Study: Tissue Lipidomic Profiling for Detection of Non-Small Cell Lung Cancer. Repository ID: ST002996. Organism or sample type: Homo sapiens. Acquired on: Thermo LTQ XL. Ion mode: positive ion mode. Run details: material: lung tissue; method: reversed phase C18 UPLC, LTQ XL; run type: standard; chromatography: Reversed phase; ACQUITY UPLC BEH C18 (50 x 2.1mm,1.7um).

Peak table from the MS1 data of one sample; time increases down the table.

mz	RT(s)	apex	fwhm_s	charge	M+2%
339.289	304	1.1e5	13	-	-
241.216	305	1.6e5	21	-	-
556.442	305	1.4e5	26	-	-
217.108	305	1.4e5	12	-	-
325.113	305	1.4e5	6	-	-
147.117	305	1.2e5	19	-	-
122.097	306	2.3e5	376	-	-
494.351	306	1.4e5	6	-	-
543.343	306	1.3e5	9	-	-
222.134	306	1.2e5	8	-	-
199.097	306	1.2e5	12	-	-
341.305	308	1.7e5	16	-	-
239.200	308	1.3e5	12	-	-
179.093	309	1.7e5	83	-	-
183.113	309	1.7e5	12	-	-
172.097	309	1.5e5	55	-	-
722.506	309	1.4e5	8	-	-
285.334	309	1.2e5	21	-	-
600.468	309	1.2e5	9	-	-
360.323	310	1.8e5	25	-	-
377.218	310	1.6e5	22	-	-
188.128	310	1.6e5	27	-	-
256.300	310	1.4e5	27	-	-
201.148	310	1.4e5	24	-	-
242.211	310	1.3e5	13	-	-
326.305	311	1.7e5	80	-	-
313.366	311	1.5e5	22	-	-
170.066	311	1.5e5	41	-	-
164.107	311	1.5e5	20	-	-
420.214	311	1.5e5	33	-	-
169.134	311	1.2e5	18	-	-
115.095	311	1.1e5	16	-	-
135.117	312	1.5e5	20	-	-
394.352	312	1.2e5	13	-	-
246.101	312	1.2e5	8	-	-
155.118	313	2.8e5	619	-	-
276.261	313	2.0e5	103	-	-
760.608	313	2.0e5	6	-	-
658.411	313	1.5e5	7	-	-
283.190	313	1.4e5	26	-	-
382.331	313	1.4e5	42	-	-
193.108	313	1.4e5	7	-	-
269.247	313	1.0e5	15	-	-
193.122	315	1.5e5	29	-	-
113.060	315	1.4e5	15	-	-
337.329	315	1.3e5	18	-	-
309.206	316	1.2e5	19	-	-
186.222	317	1.2e5	22	-	-
161.071	317	1.2e5	8	-	-
451.322	318	1.6e5	76	-	-
694.495	318	1.2e5	7	-	-
163.112	318	1.2e5	12	-	-
121.127	318	1.2e5	14	-	-
392.287	319	1.6e5	36	-	-
677.582	319	1.4e5	26	-	-
139.075	319	1.3e5	14	-	-
143.118	320	1.6e5	61	-	-
182.118	320	1.1e5	6	-	-
180.087	322	1.5e5	14	-	-
410.347	322	1.4e5	9	-	-
291.272	322	1.3e5	7	-	-
240.196	322	1.3e5	11	-	-
636.899	322	1.3e5	13	-	-
311.164	323	1.6e5	28	-	-
693.613	323	1.6e5	25	-	-
149.107	323	1.5e5	18	-	-
547.491	323	1.4e5	33	-	-
406.351	324	1.9e5	54	-	-
256.227	324	1.6e5	15	-	-
213.113	324	1.2e5	35	-	-
186.103	324	1.0e5	7	-	-
365.277	325	2.1e5	230	-	-
181.122	325	1.7e5	80	-	-
193.143	325	1.5e5	19	-	-
350.326	325	1.1e5	9	-	-
355.284	326	1.5e5	16	-	-
222.134	326	1.4e5	18	-	-
148.076	326	1.4e5	9	-	-
570.457	326	1.3e5	16	-	-
281.267	326	1.2e5	8	-	-
518.493	326	1.2e5	6	-	-
377.218	328	1.3e5	6	-	-
149.096	328	1.2e5	11	-	-
520.332	330	1.7e5	96	-	-
614.886	330	1.3e5	14	-	-
486.390	330	1.3e5	11	-	-
163.123	331	2.3e5	744	-	-
159.102	331	2.2e5	53	-	-
181.108	331	1.7e5	27	-	-
543.343	331	1.6e5	12	-	-
281.247	331	1.5e5	20	-	-
173.107	331	1.3e5	16	-	-
279.093	333	2.3e5	153	-	-
392.313	333	1.6e5	27	-	-
241.180	333	1.4e5	16	-	-
328.284	333	1.2e5	12	-	-
277.216	335	1.9e5	201	-	-
237.185	335	1.8e5	48	-	-
281.051	335	1.6e5	6	-	-
101.071	335	1.5e5	11	-	-
339.289	335	1.5e5	36	-	-
419.315	335	1.5e5	54	-	-
374.303	335	1.4e5	18	-	-
708.263	336	4.0e5	9	-	-
605.315	336	3.4e5	11	-	-
223.118	336	2.0e5	289	-	-
183.102	336	1.6e5	14	-	-
151.112	336	1.3e5	12	-	-
121.076	336	1.2e5	6	-	-
636.398	337	2.8e5	41	-	-
503.107	337	2.6e5	7	-	-
700.233	337	1.9e5	31	-	-
201.148	337	1.7e5	48	-	-
133.101	337	1.4e5	35	-	-
451.322	337	1.3e5	16	-	-
113.060	337	1.3e5	18	-	-
181.097	337	1.3e5	34	-	-
460.269	337	1.3e5	32	-	-
165.127	337	1.3e5	7	-	-
200.128	337	1.2e5	7	-	-
363.329	337	1.2e5	15	-	-
163.112	337	1.1e5	6	-	-
177.102	338	2.3e5	753	-	-
150.091	338	1.8e5	49	-	-
176.107	338	1.7e5	54	-	-
172.087	338	1.7e5	40	-	-
652.570	338	1.6e5	27	-	-
227.183	338	1.5e5	20	-	-
225.148	338	1.3e5	9	-	-
142.097	339	2.3e5	241	-	-
178.123	339	2.3e5	750	-	-
173.078	339	1.9e5	121	-	-
387.180	339	1.8e5	33	-	-
710.262	339	1.8e5	9	-	-
341.305	339	1.6e5	19	-	-
256.300	339	1.5e5	6	-	-
496.421	339	1.2e5	14	-	-
143.081	340	2.9e5	309	-	-
641.655	340	2.6e5	14	-	-
283.190	340	1.8e5	20	-	-
555.170	340	1.6e5	18	-	-
135.102	340	1.4e5	6	-	-
151.035	340	1.3e5	12	-	-
172.097	342	1.7e5	25	-	-
520.332	342	1.7e5	20	-	-
164.107	342	1.7e5	12	-	-
695.629	343	2.5e5	150	-	-
152.107	343	1.7e5	83	-	-
175.087	343	1.5e5	6	-	-
312.326	343	1.4e5	34	-	-
179.093	343	1.4e5	8	-	-
121.124	344	3.3e5	174	-	-
714.213	344	3.2e5	12	1	-
145.108	344	1.6e5	26	-	-
357.356	344	1.6e5	90	-	-
193.122	344	1.5e5	41	-	-
300.290	344	1.4e5	5	-	-
123.081	344	1.3e5	11	-	-
146.071	345	1.9e5	76	-	-
184.133	345	1.7e5	72	-	-
152.118	345	1.6e5	48	-	-
392.287	345	1.6e5	5	-	-
382.331	345	1.5e5	6	-	-
205.108	345	1.5e5	11	-	-
360.323	345	1.4e5	9	-	-
121.076	345	1.4e5	13	-	-
128.071	346	2.9e5	783	-	-
556.530	346	2.9e5	24	-	-
192.113	346	2.0e5	83	-	-
202.108	346	2.0e5	159	-	-
145.076	346	1.5e5	42	-	-
760.607	346	1.4e5	28	-	-
114.066	347	3.2e5	761	-	-
217.107	347	2.0e5	34	-	-
294.243	347	1.7e5	130	-	-
355.340	347	1.7e5	9	-	-
312.253	347	1.6e5	33	-	-
406.351	349	2.0e5	42	-	-
231.084	349	1.8e5	181	-	-
277.216	349	1.6e5	22	-	-
1194.818	350	4.0e5	12	1	-
526.333	350	1.9e5	71	-	-
656.618	350	1.8e5	12	-	-
183.113	350	1.8e5	42	-	-
201.113	350	1.7e5	137	-	-
204.113	350	1.4e5	26	-	-
227.128	350	1.3e5	21	-	-
356.316	351	1.6e5	19	-	-
149.107	351	1.2e5	8	-	-
445.212	351	1.1e5	9	-	-
112.087	352	2.9e5	758	-	-
146.117	352	1.7e5	92	-	-
410.347	352	1.5e5	7	-	-
180.087	352	1.4e5	21	-	-
446.254	352	1.3e5	31	-	-
154.086	352	1.3e5	20	-	-
470.440	353	1.9e5	43	-	-
361.366	353	1.4e5	22	-	-
172.097	353	1.2e5	7	-	-
145.049	353	1.2e5	24	-	-
